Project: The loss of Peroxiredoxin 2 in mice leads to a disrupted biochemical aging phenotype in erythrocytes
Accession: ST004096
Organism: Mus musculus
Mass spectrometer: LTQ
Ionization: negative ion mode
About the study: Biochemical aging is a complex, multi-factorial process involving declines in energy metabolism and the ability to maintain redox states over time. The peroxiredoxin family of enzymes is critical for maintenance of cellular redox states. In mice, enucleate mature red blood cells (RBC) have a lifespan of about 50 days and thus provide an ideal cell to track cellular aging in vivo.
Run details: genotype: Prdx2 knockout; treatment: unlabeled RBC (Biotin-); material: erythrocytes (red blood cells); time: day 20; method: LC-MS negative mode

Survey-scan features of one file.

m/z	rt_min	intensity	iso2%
280.3	6.17	2.7e3	-
426.2	6.17	2.4e3	-
434.4	6.17	1.6e3	-
407.8	6.17	6.7e3	-
399.8	6.17	6.5e3	-
884.5	6.17	6.3e3	-
823.3	6.17	5.8e3	-
188.1	6.17	5.0e3	-
611.5	6.17	4.7e3	-
428.7	6.17	4.5e3	-
386.6	6.17	4.4e3	-
508.7	6.17	4.4e3	-
676.9	6.17	4.3e3	-
626.1	6.17	4.3e3	-
276.3	6.17	4.1e3	-
291.3	6.17	4.0e3	-
468.4	6.17	2.8e3	-
361.4	6.17	2.7e3	-
710.7	6.17	2.7e3	-
891.1	6.17	2.5e3	-
616.8	6.17	2.4e3	-
798.3	6.17	2.0e3	-
377.3	6.17	1.5e3	-
842.2	6.18	7.5e3	-
221.1	6.18	3.4e3	-
275.1	6.18	2.8e3	-
224.1	6.18	1.8e3	-
304.3	6.18	1.8e3	-
836.4	6.19	1.1e4	-
681.5	6.19	8.9e3	-
763.5	6.19	5.8e3	-
627.3	6.19	5.2e3	-
111.1	6.19	3.8e3	-
610.3	6.19	3.7e3	-
709.7	6.19	3.5e3	-
901.6	6.19	3.2e3	-
338.6	6.19	3.2e3	-
597.8	6.19	2.4e3	-
380.4	6.19	2.4e3	-
593.9	6.19	2.3e3	-
